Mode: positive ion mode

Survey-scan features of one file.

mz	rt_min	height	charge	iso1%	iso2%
218.974	3.67	2.5e3	-	-	-
247.891	3.67	2.2e3	-	-	-
753.471	3.68	7.9e3	2	72	-
245.917	3.68	2.8e3	-	-	-
755.952	3.68	2.6e3	2	88	-
884.679	3.68	3.8e3	-	-	-
884.878	3.68	3.5e3	-	-	-
168.023	3.68	3.4e3	-	-	-
737.235	3.68	2.9e3	3	125	-
482.306	3.68	2.2e3	-	-	-
564.372	3.69	1.2e4	1	25	-
596.323	3.69	9.0e3	1	29	-
775.483	3.69	7.3e3	2	68	-
558.604	3.69	5.2e3	-	-	-
737.399	3.69	3.3e3	-	-	-
884.482	3.69	3.1e3	-	-	-
182.985	3.69	2.5e3	-	-	-
885.083	3.69	2.2e3	-	-	-
500.326	3.69	2.2e3	-	-	-
737.733	3.69	2.1e3	-	-	-
523.000	3.69	7.5e3	-	-	-
524.651	3.69	3.5e3	3	82	-
274.965	3.69	3.5e3	-	-	-
523.671	3.69	2.4e3	-	-	-
777.957	3.69	2.4e3	2	82	-
517.326	3.69	2.2e3	3	91	-
818.438	3.70	2.1e3	-	-	-
184.002	3.71	1.4e4	-	-	-
255.010	3.71	2.4e3	-	-	-
537.677	3.71	7.9e3	3	81	-
797.497	3.71	5.4e3	2	81	-
539.327	3.71	4.0e3	3	76	-
734.465	3.71	3.1e3	1	33	-
257.979	3.72	7.8e3	-	-	-
820.009	3.73	3.6e3	2	51	-
554.005	3.73	3.2e3	3	81	-
552.352	3.73	6.2e3	3	92	-
90.526	3.73	4.8e3	-	-	-
732.453	3.74	3.6e3	1	44	-
567.028	3.74	6.2e3	3	78	-
754.431	3.74	3.6e3	1	44	-
568.679	3.74	3.0e3	3	82	-
574.355	3.74	2.7e3	-	-	-
236.073	3.74	2.3e3	-	-	-
841.521	3.75	3.6e3	2	85	-
89.507	3.75	3.0e3	-	-	-
581.702	3.76	5.7e3	3	90	-
249.918	3.76	2.8e3	-	-	-
583.355	3.76	2.6e3	3	86	-
282.195	3.76	2.1e3	-	-	-
264.121	3.76	8.7e3	-	-	-
863.533	3.76	2.7e3	2	81	-
245.914	3.76	2.6e3	-	-	-
385.902	3.76	2.1e3	-	-	-
369.136	3.77	1.1e4	-	-	-
596.377	3.77	4.3e3	3	101	-
147.035	3.77	2.8e3	-	-	-
913.894	3.77	2.6e3	-	-	-
162.007	3.77	2.1e3	-	-	-
598.029	3.77	2.1e3	3	77	-
914.092	3.78	3.4e3	-	-	-
761.914	3.78	3.3e3	-	-	-
318.208	3.78	2.9e3	-	-	-
885.547	3.78	2.3e3	-	-	-
914.500	3.78	2.2e3	-	-	-
914.289	3.78	2.2e3	-	-	-
761.751	3.78	2.1e3	3	130	-
219.899	3.78	4.2e3	-	-	-
241.999	3.78	2.5e3	-	-	-
223.990	3.78	2.2e3	-	-	-
611.053	3.79	3.0e3	3	83	-
218.977	3.79	2.3e3	-	-	-
385.147	3.79	8.6e3	-	-	-
625.730	3.80	2.7e3	3	92	-
236.073	3.80	2.4e3	-	-	-
204.886	3.80	2.1e3	-	-	-
505.723	3.80	2.7e3	2	63	-
398.761	3.81	5.2e3	-	-	-
720.451	3.82	1.5e4	1	37	-
204.173	3.82	4.6e3	-	-	-
363.216	3.82	3.2e3	-	-	-
562.357	3.82	2.5e3	-	-	-
742.432	3.83	1.2e4	1	34	-
247.891	3.83	2.2e3	-	-	-
871.969	3.83	2.1e3	-	-	-
315.178	3.84	6.2e3	-	-	-
478.328	3.84	3.2e3	-	-	-
115.963	3.84	2.2e3	-	-	-
177.953	3.85	2.7e3	-	-	-
245.914	3.85	2.5e3	-	-	-
399.769	3.85	4.3e3	2	47	-
389.253	3.85	3.4e3	-	-	-
399.263	3.85	2.4e3	-	-	-
748.447	3.86	5.6e3	-	-	-
502.167	3.86	4.3e3	-	-	-
754.508	3.86	2.2e3	-	-	-
165.070	3.86	5.5e3	-	-	-
152.061	3.86	3.8e3	-	-	-
574.361	3.86	3.3e3	-	-	-
522.341	3.87	1.3e4	1	29	-
540.353	3.87	1.1e4	1	29	-
772.422	3.87	7.8e3	1	33	-
698.446	3.87	6.8e3	1	48	-
734.954	3.87	4.9e3	-	-	-
353.232	3.87	4.1e3	-	-	-
740.476	3.87	3.9e3	1	37	-
770.425	3.87	2.1e3	-	-	-
317.210	3.87	2.1e3	-	-	-
580.344	3.87	6.3e3	1	30	-
393.225	3.87	2.6e3	-	-	-
797.418	3.87	2.1e3	2	70	-
749.450	3.88	2.6e3	-	-	-
399.143	3.88	3.2e3	-	-	-
810.600	3.88	2.2e3	-	-	-
806.571	3.89	3.0e3	1	58	-
784.582	3.90	5.2e3	-	-	-
804.552	3.90	2.3e3	-	-	-
781.556	3.91	3.8e3	-	-	-
782.566	3.91	1.3e4	-	-	-
752.568	3.93	3.0e3	-	-	-
780.551	3.94	8.5e3	-	-	-
808.581	3.94	4.5e3	-	-	-
783.569	3.94	4.9e3	-	-	-
279.092	3.95	8.2e3	-	-	-
734.571	3.95	2.6e3	1	60	-
282.907	3.95	3.1e3	-	-	-
785.585	3.95	2.3e3	-	-	-
231.910	3.96	5.6e3	-	-	-
806.567	3.96	3.1e3	-	-	-
288.218	3.96	8.2e3	-	-	-
809.582	3.97	2.6e3	-	-	-
639.155	3.97	2.3e3	-	-	-
841.278	3.97	2.3e3	-	-	-
787.603	3.98	3.4e3	-	-	-
650.162	3.98	2.7e3	-	-	-
661.169	3.99	3.0e3	-	-	-
660.915	3.99	2.2e3	2	103	-
245.917	3.99	2.2e3	-	-	-
542.338	3.99	2.1e3	-	-	-
672.423	4.00	2.7e3	-	-	-
673.411	4.00	2.7e3	-	-	-
683.181	4.00	5.1e3	-	-	-
672.173	4.00	4.4e3	-	-	-
550.151	4.00	3.2e3	-	-	-
810.590	4.00	3.1e3	-	-	-
682.929	4.00	3.1e3	2	122	-
551.142	4.00	2.9e3	-	-	-
905.230	4.00	2.3e3	-	-	-
549.951	4.00	2.1e3	-	-	-
702.444	4.01	1.1e4	-	-	-
540.353	4.01	7.8e3	-	-	-
786.599	4.01	7.3e3	-	-	-
522.341	4.01	5.4e3	-	-	-
694.187	4.01	4.5e3	2	52	-
693.938	4.01	3.5e3	2	106	-
559.948	4.01	3.3e3	-	-	-
695.427	4.01	3.2e3	-	-	-
559.749	4.01	2.6e3	-	-	-
919.234	4.01	2.6e3	-	-	-
550.939	4.01	2.3e3	-	-	-
316.055	4.01	1.2e4	-	-	-
318.878	4.01	1.1e4	-	-	-
280.097	4.01	9.0e3	-	-	-
272.936	4.02	8.4e3	-	-	-
568.753	4.02	5.3e3	-	-	-
706.432	4.02	4.1e3	-	-	-
558.957	4.02	4.0e3	-	-	-
559.158	4.02	3.3e3	-	-	-
558.757	4.02	2.7e3	-	-	-
721.481	4.02	2.6e3	-	-	-
716.199	4.03	7.1e3	2	48	-
576.770	4.03	6.2e3	-	-	-
705.191	4.03	6.0e3	2	54	-
567.762	4.03	5.4e3	-	-	-
576.367	4.03	5.1e3	-	-	-
567.962	4.03	4.8e3	-	-	-
715.948	4.03	4.7e3	2	120	-
717.439	4.03	4.0e3	-	-	-
704.943	4.03	4.0e3	2	122	-
568.954	4.03	3.5e3	-	-	-
568.550	4.03	3.4e3	-	-	-
567.560	4.03	3.3e3	-	-	-
706.183	4.03	2.7e3	2	91	-
933.910	4.03	2.6e3	3	166	-
568.163	4.03	2.5e3	-	-	-
577.958	4.03	2.4e3	-	-	-
576.567	4.03	7.5e3	-	-	-
577.559	4.03	6.4e3	-	-	-
577.760	4.03	4.5e3	-	-	-
577.360	4.03	4.4e3	-	-	-
948.586	4.03	3.2e3	3	128	-
578.553	4.03	3.1e3	-	-	-
576.968	4.03	2.7e3	-	-	-
717.188	4.03	2.7e3	2	116	-
965.251	4.03	2.2e3	-	-	-
581.768	4.03	2.1e3	-	-	-
585.373	4.04	9.5e3	-	-	-
586.364	4.04	7.6e3	-	-	-
585.573	4.04	7.6e3	-	-	-
586.564	4.04	6.3e3	-	-	-
585.170	4.04	6.2e3	-	-	-
586.161	4.04	5.9e3	-	-	-
732.453	4.04	4.8e3	-	-	-
726.956	4.04	4.6e3	2	116	-
728.198	4.04	4.0e3	2	94	-
586.765	4.04	3.4e3	-	-	-
587.359	4.04	3.1e3	-	-	-
963.264	4.04	3.0e3	3	146	-
964.263	4.04	3.0e3	-	-	-
581.970	4.04	2.7e3	-	-	-
587.156	4.04	2.4e3	-	-	-
582.169	4.04	2.3e3	-	-	-
274.965	4.04	2.3e3	-	-	-
573.162	4.04	2.1e3	-	-	-
594.179	4.04	1.1e4	-	-	-
595.169	4.04	8.4e3	1	47	-
595.370	4.04	7.3e3	-	-	-
594.969	4.04	6.9e3	-	-	-
593.978	4.04	6.8e3	-	-	-
727.208	4.04	6.4e3	2	56	-
586.167	4.04	4.9e3	-	-	-
594.579	4.04	4.7e3	-	-	-
739.202	4.04	4.0e3	2	89	-
585.772	4.04	3.9e3	-	-	-
595.568	4.04	3.6e3	-	-	-
977.937	4.04	3.1e3	3	171	-
596.364	4.04	2.8e3	-	-	-
590.972	4.04	2.7e3	-	-	-
739.953	4.04	2.3e3	-	-	-
594.782	4.04	2.2e3	-	-	-
544.348	4.04	2.2e3	-	-	-
590.574	4.04	2.2e3	-	-	-
585.978	4.04	2.2e3	-	-	-
594.379	4.05	9.2e3	-	-	-
738.214	4.05	7.4e3	2	47	-
231.907	4.05	6.7e3	-	-	-
737.962	4.05	5.7e3	2	114	-
739.453	4.05	5.2e3	-	-	-
750.207	4.05	4.1e3	2	101	-
994.598	4.05	3.8e3	-	-	-
590.773	4.05	3.6e3	-	-	-
605.170	4.05	2.9e3	-	-	-
595.965	4.05	2.7e3	-	-	-
603.584	4.05	2.7e3	-	-	-
591.766	4.05	2.1e3	-	-	-
602.982	4.05	1.2e4	-	-	-
603.183	4.05	9.9e3	-	-	-
603.976	4.05	9.6e3	-	-	-
602.781	4.05	8.4e3	-	-	-
749.220	4.05	8.2e3	2	56	-
604.176	4.05	7.3e3	-	-	-
603.775	4.05	6.9e3	1	46	-
750.461	4.05	5.5e3	2	63	-
748.969	4.05	5.5e3	2	128	-
603.383	4.05	4.8e3	-	-	-
992.611	4.05	4.2e3	3	136	-
604.374	4.05	4.2e3	-	-	-
599.579	4.05	4.1e3	-	-	-
604.968	4.05	4.1e3	-	-	-
282.903	4.05	3.3e3	-	-	-
599.780	4.05	3.3e3	-	-	-
611.790	4.06	1.3e4	-	-	-
611.990	4.06	1.1e4	-	-	-
612.779	4.06	1.1e4	1	45	-
760.224	4.06	9.7e3	2	48	-
612.979	4.06	9.1e3	-	-	-
611.588	4.06	7.9e3	-	-	-
612.580	4.06	7.3e3	-	-	-
612.190	4.06	6.5e3	-	-	-
761.466	4.06	5.8e3	-	-	-
759.975	4.06	5.4e3	1	35	-
613.180	4.06	4.8e3	-	-	-
761.220	4.06	4.4e3	2	106	-
219.899	4.06	3.7e3	-	-	-
608.381	4.06	3.7e3	-	-	-
608.584	4.06	2.8e3	-	-	-
621.585	4.06	1.2e4	1	39	-
620.794	4.06	1.2e4	-	-	-
771.233	4.06	9.8e3	1	36	-
620.394	4.06	9.5e3	-	-	-
621.384	4.06	8.9e3	1	34	-
621.786	4.06	8.6e3	-	-	-
620.996	4.06	6.7e3	-	-	-
771.736	4.06	4.3e3	-	-	-
622.780	4.06	4.1e3	-	-	-
613.575	4.06	3.8e3	-	-	-
613.974	4.06	3.4e3	-	-	-
612.389	4.06	3.2e3	-	-	-
810.597	4.06	3.1e3	-	-	-
617.390	4.06	2.9e3	-	-	-
622.981	4.06	2.3e3	-	-	-
521.160	4.06	2.3e3	-	-	-
622.186	4.06	2.1e3	-	-	-
613.381	4.06	2.1e3	-	-	-
620.594	4.07	1.5e4	-	-	-
629.197	4.07	8.8e3	-	-	-
257.979	4.07	5.7e3	-	-	-
770.981	4.07	5.7e3	2	145	-
621.987	4.07	5.7e3	-	-	-
783.478	4.07	5.5e3	2	61	-
772.723	4.07	4.9e3	-	-	-
626.195	4.07	3.3e3	-	-	-
772.973	4.07	3.2e3	-	-	-
621.198	4.07	3.0e3	-	-	-
616.985	4.07	2.2e3	-	-	-
529.323	4.07	2.1e3	-	-	-
766.981	4.07	2.1e3	-	-	-
629.601	4.07	1.4e4	-	-	-
630.390	4.07	1.3e4	-	-	-
630.589	4.07	9.9e3	-	-	-
782.238	4.07	9.3e3	2	54	-
630.190	4.07	8.7e3	1	41	-
629.799	4.07	7.8e3	-	-	-
781.988	4.07	5.5e3	1	39	61
630.792	4.07	5.4e3	-	-	-
630.002	4.07	3.8e3	-	-	-
631.584	4.07	3.8e3	-	-	-
528.332	4.07	3.7e3	3	50	-
529.162	4.07	2.6e3	-	-	-
639.796	4.07	2.5e3	-	-	-
626.985	4.07	2.4e3	-	-	-
630.990	4.07	2.4e3	-	-	-
525.491	4.07	2.1e3	-	-	-
638.404	4.08	1.2e4	-	-	-
639.196	4.08	1.2e4	-	-	-
639.395	4.08	9.5e3	-	-	-
638.003	4.08	9.1e3	-	-	-
793.246	4.08	8.6e3	2	54	-
638.996	4.08	8.2e3	-	-	-
638.606	4.08	8.1e3	-	-	-
272.933	4.08	7.8e3	-	-	-
792.995	4.08	5.9e3	2	136	-
639.597	4.08	5.5e3	-	-	-
794.486	4.08	5.3e3	2	62	-
535.668	4.08	4.9e3	-	-	-
631.382	4.08	4.6e3	-	-	-
634.797	4.08	4.5e3	-	-	-
794.237	4.08	4.0e3	2	117	-
535.502	4.08	3.7e3	3	99	-
625.994	4.08	3.6e3	-	-	-
639.988	4.08	3.5e3	-	-	-
638.805	4.08	3.4e3	-	-	-
634.997	4.08	3.2e3	-	-	-
528.498	4.08	3.0e3	-	-	-
527.505	4.08	2.7e3	-	-	-
536.662	4.08	2.5e3	-	-	-
631.787	4.08	2.5e3	-	-	-
536.002	4.08	2.3e3	-	-	-
635.198	4.08	2.2e3	-	-	-
647.211	4.08	1.3e4	-	-	-
648.000	4.08	1.1e4	-	-	-
648.201	4.08	9.4e3	1	38	-
646.809	4.08	8.5e3	-	-	-
647.411	4.08	7.1e3	-	-	-
543.006	4.08	6.5e3	1	58	-
648.399	4.08	6.1e3	-	-	-
805.493	4.08	6.0e3	2	49	-
542.179	4.08	5.7e3	3	50	-
804.001	4.08	5.6e3	2	139	-
640.187	4.08	4.6e3	-	-	-
640.390	4.08	4.3e3	-	-	-
534.844	4.08	3.9e3	-	-	-
543.665	4.08	3.5e3	3	107	-
643.603	4.08	3.3e3	-	-	-
647.611	4.08	3.3e3	-	-	-
534.675	4.08	2.4e3	3	146	-
648.603	4.08	2.3e3	-	-	-
539.174	4.08	2.1e3	-	-	-
647.010	4.09	1.3e4	-	-	-
657.007	4.09	9.8e3	1	37	-
804.252	4.09	8.1e3	2	59	-
272.936	4.09	7.7e3	-	-	-
655.615	4.09	7.7e3	-	-	-
647.802	4.09	7.3e3	-	-	-
550.345	4.09	7.2e3	3	56	-
816.499	4.09	6.4e3	2	56	-
550.174	4.09	5.1e3	2	80	-
551.171	4.09	5.1e3	-	-	-
648.994	4.09	4.8e3	-	-	-
815.008	4.09	4.8e3	2	155	-
816.251	4.09	4.3e3	2	111	-
542.838	4.09	4.1e3	3	135	-
543.837	4.09	4.1e3	-	-	-
652.411	4.09	3.7e3	-	-	-
549.348	4.09	3.5e3	2	97	-
648.795	4.09	3.5e3	-	-	-
540.168	4.09	3.4e3	-	-	-
551.335	4.09	3.3e3	-	-	-
542.014	4.09	3.1e3	3	155	-
551.008	4.09	2.9e3	-	-	-
543.340	4.09	2.8e3	-	-	-
652.610	4.09	2.8e3	-	-	-
643.400	4.09	2.8e3	-	-	-
546.847	4.09	2.7e3	-	-	-
657.407	4.09	2.7e3	-	-	-
644.597	4.09	2.2e3	-	-	-
540.003	4.09	2.1e3	-	-	-
539.342	4.09	2.1e3	-	-	-
656.016	4.09	1.4e4	-	-	-
655.815	4.09	1.4e4	-	-	-
